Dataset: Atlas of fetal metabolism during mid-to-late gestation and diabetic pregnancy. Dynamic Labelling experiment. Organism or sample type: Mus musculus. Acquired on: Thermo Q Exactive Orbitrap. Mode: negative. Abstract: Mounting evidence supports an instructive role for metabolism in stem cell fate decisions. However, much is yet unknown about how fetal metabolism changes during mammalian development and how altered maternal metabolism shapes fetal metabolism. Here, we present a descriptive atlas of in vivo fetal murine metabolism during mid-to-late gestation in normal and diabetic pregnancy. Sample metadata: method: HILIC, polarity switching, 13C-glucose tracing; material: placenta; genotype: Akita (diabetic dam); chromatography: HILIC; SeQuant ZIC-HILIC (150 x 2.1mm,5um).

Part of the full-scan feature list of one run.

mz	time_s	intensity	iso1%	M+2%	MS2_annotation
470.1867	279	2.0e5	20	-
184.0963	282	1.3e6	9	-
406.1323	282	5.1e5	16	-
384.1505	282	3.5e5	18	-
202.1069	282	3.1e5	11	-
160.0962	282	2.0e5	-	-
203.0810	285	8.0e6	12	-
225.0630	285	4.8e5	12	-
320.1599	285	2.9e5	17	-
144.9737	285	2.6e5	-	-
116.0490	285	2.6e5	-	-
259.1286	285	2.4e5	12	-
171.0758	285	1.9e5	-	-
116.0700	288	1.5e7	5	-
169.0966	288	2.4e6	8	-
94.9790	288	2.4e6	-	-
178.0704	288	2.3e6	6	1
152.9941	288	4.9e5	-	-
102.0544	288	3.5e5	-	-
175.0707	291	8.7e5	6	-
216.0974	291	4.2e5	8	-
145.0602	291	4.1e5	5	-
253.0179	291	3.1e5	-	-
151.0244	294	1.5e7	5	-
108.0187	294	2.2e5	-	-
152.0214	294	2.0e5	-	-
179.0544	297	4.1e5	7	-
205.0814	297	3.9e5	8	-
105.0177	300	7.3e5	3	-
94.9791	304	2.3e6	-	-
136.0387	307	2.0e5	7	-
300.0380	310	7.0e5	8	5
228.9304	310	3.4e5	3	-
122.9659	310	2.2e5	-	-
162.9587	310	2.2e5	-	-
188.9377	310	2.1e5	-	-
146.0806	310	2.0e5	-	-
181.0273	313	5.2e5	3	4
168.0762	313	3.0e5	6	-
88.0388	313	2.7e5	-	-
116.0701	317	4.3e6	5	-
242.0768	317	3.4e5	10	-
243.0610	320	1.2e6	9	1
153.0289	320	2.0e5	7	-
80.9153	324	6.8e5	-	-
78.9174	324	5.8e5	-	-
270.9448	324	2.9e5	-	-
272.9427	324	2.8e5	-	-
150.0405	327	3.2e5	5	-
128.0701	331	2.1e5	6	-
180.0650	334	5.3e6	10	-
202.0470	334	3.5e5	-	-
139.9829	334	2.8e5	-	-
238.0238	334	2.3e5	-	-
111.0184	337	5.5e5	5	-
287.0508	337	5.1e5	11	-
167.0194	341	2.0e7	5	1
335.0479	341	5.7e5	-	-
224.9782	341	3.6e5	-	-
168.0168	341	2.4e5	-	-
135.0282	344	7.6e6	4	1
226.9950	344	2.4e6	6	32
210.9998	344	1.6e6	5	-
92.9265	344	1.1e6	-	-
173.0076	344	1.1e6	7	-
94.9235	344	8.0e5	-	-
208.9843	344	5.2e5	6	35
246.0558	344	4.6e5	-	-
318.0595	344	4.2e5	-	-
268.7997	344	4.1e5	-	-
99.0072	344	3.5e5	4	-
149.0438	344	3.2e5	-	-
111.0072	344	3.1e5	-	-
256.0581	344	2.9e5	-	-
208.9331	344	2.8e5	-	-
179.0545	344	2.5e5	-	-
196.0634	344	2.4e5	-	-
226.0110	344	2.4e5	7	34
152.8820	344	2.1e5	-	-
150.8849	344	2.1e5	-	-
294.9919	344	2.1e5	-	-
282.0831	347	3.2e6	10	1	Guanosine, C10H13N5O5 [M-H]-
114.0544	347	2.7e6	5	-
145.0126	347	4.7e5	6	-
191.0658	347	2.1e5	8	-
245.0419	350	2.3e6	6	-
151.0595	353	2.2e5	-	-
101.0229	357	8.7e5	-	-
122.9660	357	1.9e5	-	-
173.0916	360	3.1e6	7	-
169.0966	363	7.8e5	9	-
242.0326	363	3.9e5	-	-
141.0653	363	2.5e5	-	-
87.0071	366	4.4e5	-	-
280.1025	366	4.1e5	11	-
195.0494	369	4.1e7	7	1
101.0228	369	1.8e7	4	1
262.1283	369	5.3e6	12	2
73.0280	369	1.6e6	3	-
146.0806	369	1.4e6	6	-
160.0962	369	1.2e6	8	-
141.0152	369	1.1e6	4	-
225.0365	369	1.1e6	10	-
290.0868	369	1.1e6	13	-
544.3059	369	1.0e6	27	5
177.0388	369	7.6e5	6	-
134.0456	369	7.1e5	-	-
83.0123	369	7.1e5	5	-
437.0232	369	6.1e5	12	-
181.0466	369	5.1e5	7	-
423.2327	369	4.2e5	21	-
71.0123	369	4.0e5	-	-
102.0544	369	3.8e5	-	-
97.0255	369	3.4e5	-	-
185.0052	369	3.1e5	6	-
130.0493	369	3.0e5	-	-
203.1022	369	2.8e5	-	-
206.1018	369	2.1e5	-	-
584.3368	369	2.1e5	29	-
308.0972	372	1.8e7	12	2
222.0969	372	6.5e6	8	1
158.1170	372	4.3e6	8	-
572.0769	372	1.9e6	19	4
99.0436	372	1.0e6	-	-
142.9969	372	8.1e5	5	-
469.2013	372	6.5e5	21	-
170.0441	372	6.2e5	-	-
542.3265	372	5.6e5	27	-
231.0970	372	4.5e5	-	-
298.1128	372	4.2e5	-	-
292.0661	372	4.0e5	-	-
220.1175	372	4.0e5	-	-
128.0699	372	3.7e5	-	-
285.5351	372	2.8e5	18	-
260.1491	372	2.3e5	-	-
330.0790	372	2.2e5	-	-
119.0333	372	2.1e5	-	-
204.0862	372	2.0e5	-	-
118.0494	375	1.1e7	3	-
331.0702	375	2.3e6	10	-
288.1188	375	1.6e6	12	3
165.0387	375	7.1e5	-	-
79.9553	375	7.0e5	-	-
272.0875	375	5.4e5	-	-
74.0232	375	4.0e5	-	-
210.9997	375	3.2e5	-	-
144.1013	375	2.8e5	-	-
72.0075	375	2.5e5	-	-
279.1547	375	2.5e5	-	-
310.0765	375	1.9e5	-	-
410.1252	377	7.3e6	-	-
285.1112	377	5.8e6	8	4
433.1111	377	1.3e6	13	-
248.0197	377	1.2e6	-	-
412.1199	377	5.8e5	-	-
432.1074	377	3.7e5	-	-
413.1336	377	2.1e5	-	-
124.0057	380	4.6e8	0	4
249.0207	380	1.4e7	4	9
125.0090	380	9.9e6	-	-
125.0051	380	2.9e6	-	-
408.1459	380	2.7e6	12	-
374.0348	380	2.2e6	8	-
106.9792	380	9.4e5	-	-
660.1528	380	8.6e5	-	-
298.0223	380	2.8e5	18	-
286.9766	380	2.6e5	-	-
271.0027	383	9.4e6	3	8
499.0489	383	5.1e6	12	16
124.0008	383	3.1e6	-	-
624.0630	383	1.7e6	-	-
124.0094	383	1.7e6	-	-
124.0118	383	1.4e6	-	-
125.0027	383	1.3e6	-	-
163.9982	383	1.3e6	-	-
521.0306	383	9.3e5	-	-
124.0131	383	7.1e5	-	-
335.0936	383	6.1e5	-	-
123.9904	383	5.1e5	-	-
316.0327	383	4.9e5	-	-
396.0166	383	4.6e5	-	-
123.9965	383	3.9e5	-	-
300.0379	387	7.1e5	-	-
294.0273	387	4.2e5	-	-
417.9985	387	3.1e5	-	-
181.0701	390	9.9e5	7	-
154.0605	394	2.5e6	7	-
307.1132	394	4.7e5	-	-
322.0197	394	3.4e5	-	-
175.0231	397	9.5e7	7	1
115.0020	397	9.5e6	4	-
174.0154	397	2.1e6	-	-
87.0071	397	1.1e6	-	-
359.0407	397	9.2e5	15	-
351.0550	397	6.5e5	-	-
544.0667	397	4.8e5	-	-
270.0640	397	3.7e5	-	-
358.0443	397	2.4e5	-	-
346.0540	400	9.3e7	10	2
368.0357	400	3.5e6	10	-
693.1153	400	1.9e6	25	-
191.0181	400	1.5e6	7	-
522.0850	400	1.5e6	-	-
209.0287	400	4.7e5	-	-
379.0671	400	3.5e5	-	-
241.0103	400	3.1e5	-	-
367.0497	400	3.1e5	-	-
390.0176	400	3.0e5	-	-
86.5137	400	2.4e5	-	-
471.0680	400	2.2e5	-	-
371.0807	400	1.9e5	-	-
195.0494	403	1.0e7	6	1
134.0451	403	6.1e5	5	-
715.0973	403	4.8e5	-	-
346.0825	403	2.2e5	-	-
131.0445	407	2.1e6	4	-
113.0340	407	5.4e5	-	-
514.1039	407	3.8e5	16	-
142.9969	407	3.3e5	-	-
376.0996	407	3.1e5	-	-
114.0180	407	2.9e5	-	-
145.0602	409	2.7e7	5	1
127.0497	409	3.3e6	5	-
167.0421	409	2.0e6	-	-
130.0493	409	1.9e6	5	4
325.1234	409	6.0e5	14	-
321.1286	409	4.1e5	-	-
218.0655	409	3.6e5	-	-
239.0758	409	3.6e5	-	-
173.0075	409	3.5e5	-	-
427.1238	409	3.5e5	-	-
121.0278	409	3.3e5	-	-
165.0177	409	3.3e5	-	-
125.0339	409	2.8e5	-	-
109.0391	409	2.5e5	-	-
226.9948	409	2.1e5	-	-
385.1443	409	2.1e5	-	-
324.0920	413	2.8e7	12	2
286.0589	413	2.4e7	9	4
166.0163	413	7.3e6	4	4
662.0985	413	3.0e6	25	5
540.0510	413	3.0e6	18	3
116.0337	413	1.9e6	-	-
611.1578	413	1.4e6	-	-
236.0761	413	1.3e6	8	-
215.0313	413	1.2e6	7	34
186.0392	413	6.6e5	-	-
308.0408	413	5.7e5	-	-
346.0720	413	5.1e5	11	-
333.0576	413	3.8e5	9	-
226.0317	413	3.3e5	-	-
671.1522	413	3.2e5	26	-
512.1399	413	2.4e5	-	-
111.0071	413	2.1e5	-	-
170.9952	413	2.0e5	-	-
94.9790	416	2.8e6	-	-
88.0388	416	2.8e6	-	-
108.0108	416	1.0e6	-	-
89.0228	416	6.2e5	3	5
161.0438	416	5.6e5	6	-
337.0759	416	2.8e5	-	-
288.0745	416	2.4e5	-	-
306.0750	419	4.8e6	10	4
188.0548	419	2.1e6	8	-
383.0982	419	4.4e5	16	-
328.0569	419	2.2e5	-	-
693.1129	419	2.0e5	-	-
603.1555	422	4.8e5	-	-
231.0608	422	3.6e5	-	-
515.0882	422	2.9e5	-	-
314.0956	422	2.6e5	-	-
71.0123	422	2.3e5	-	-
146.0441	425	9.7e7	6	1
128.0337	425	2.2e7	5	-
102.0545	425	1.4e7	4	-
168.0262	425	3.5e6	4	-
403.1466	425	2.5e6	13	-
315.0794	425	1.6e6	13	-
402.1625	425	3.9e5	-	-
147.0414	425	3.4e5	-	-
337.0615	425	3.2e5	-	-
425.1286	425	3.1e5	-	-
171.0048	428	2.2e7	3	-
256.0943	428	5.3e6	9	1
197.0205	428	4.3e6	5	1
318.0943	428	4.3e6	9	2
387.1631	428	2.8e6	12	-
242.0785	428	1.6e6	7	-
226.0471	428	8.6e5	9	-
152.9941	428	7.3e5	-	-
299.0955	428	7.3e5	-	-
192.9868	428	7.2e5	-	-
113.0228	428	6.9e5	5	-
146.0380	428	5.7e5	-	-
328.1150	428	3.3e5	13	-
428.1068	428	3.1e5	-	-
261.0715	428	2.9e5	-	-
181.0255	428	2.8e5	-	-
375.1326	428	2.4e5	28	-
146.0361	428	1.9e5	-	-
88.0388	431	1.1e7	3	-
125.0163	431	9.9e6	5	4
130.0605	431	3.2e6	5	-
367.1032	431	3.0e6	13	3
98.0054	431	2.6e6	4	4
228.0797	431	1.3e6	9	5
147.0282	431	1.3e6	5	-
129.0177	431	1.1e6	-	-
87.0072	431	9.6e5	3	-
152.0424	431	8.4e5	-	-
366.1069	431	8.2e5	-	-
112.0500	431	6.8e5	-	-
283.1123	431	5.5e5	-	-
267.0709	431	4.0e5	13	-
310.1242	431	3.6e5	-	-
179.0544	431	3.5e5	7	-
247.0921	431	3.5e5	-	-
85.0279	431	3.3e5	-	-
169.0060	431	3.2e5	-	-
485.1815	431	3.1e5	-	-
368.0863	431	3.0e5	-	-
111.0071	431	2.2e5	-	-
296.0365	431	2.1e5	-	-
110.9837	434	2.7e6	-	-
78.9575	434	1.9e6	-	-
104.0337	434	4.5e5	-	-
217.0815	434	4.2e5	-	-
307.1132	434	2.6e5	-	-
132.0285	440	3.0e7	4	1
96.9680	440	3.1e6	-	-
115.0020	440	1.7e6	4	-
154.0105	440	1.5e6	5	-
287.0483	440	9.7e5	-	-
160.0598	440	7.4e5	6	-
247.0380	440	6.2e5	-	-
183.0394	440	2.3e5	-	-
174.0391	443	2.1e7	6	1
102.0545	443	3.9e6	-	-
130.0493	443	2.1e6	5	-
114.0180	443	1.3e6	4	-
301.0638	443	1.0e6	9	-
315.0793	443	4.6e5	-	-
112.0387	443	4.0e5	-	-
156.0285	443	3.9e5	-	-
272.0529	443	3.3e5	6	-
323.0456	443	2.4e5	-	-
337.0613	443	2.3e5	-	-
369.0660	443	2.1e5	-	-
214.0471	446	9.5e6	5	1
236.0291	446	3.8e5	-	-
273.0369	449	4.0e6	7	2
96.9681	452	3.8e6	-	-
182.0572	452	2.3e6	5	1
112.0388	452	2.0e6	5	-
78.9575	452	1.5e6	-	-
244.0578	452	6.3e5	7	-
190.0164	452	3.5e5	-	-
300.0476	456	6.4e5	8	-
122.9836	456	3.3e5	-	-
74.0232	456	2.8e5	-	-
194.0031	459	2.0e5	-	-
171.0049	462	3.3e6	3	-
334.1240	462	1.3e6	13	2
274.1034	462	6.2e5	10	-
236.0761	462	2.8e5	9	-
192.9870	462	1.9e5	-	-
94.9791	465	2.4e6	-	-
131.0810	465	9.0e5	5	-
210.9999	465	5.6e5	4	-
174.0868	465	4.0e5	6	-
166.0277	469	2.4e6	2	3
558.0616	469	1.5e6	16	4
124.0058	469	6.7e5	-	-
172.9564	469	2.6e5	-	-
154.9457	469	2.0e5	-	-
147.0283	472	5.3e6	5	1
129.0178	472	2.4e6	5	-
487.0977	472	9.8e5	16	3
428.0244	472	8.8e5	12	3
280.1026	472	3.7e5	12	-
429.0560	472	2.7e5	12	-
304.0325	472	2.4e5	-	-
258.0372	472	1.9e5	-	-
323.0271	475	1.6e7	10	2
117.0178	475	2.7e6	4	-
345.0088	475	6.6e5	11	-
190.0165	475	3.5e5	-	-
73.0280	475	2.3e5	-	-
366.9907	475	2.0e5	-	-
216.1340	475	1.9e5	-	-
210.0271	479	6.4e5	4	-
168.9891	479	3.6e5	-	-
278.0327	479	2.8e5	-	-
232.0091	479	2.1e5	-	-
606.0714	482	1.2e7	20	5
302.5322	482	3.3e6	18	-
628.0531	482	9.2e5	18	-
233.0765	482	5.7e5	8	-
101.0228	482	4.3e5	-	-
111.0184	482	4.1e5	-	-
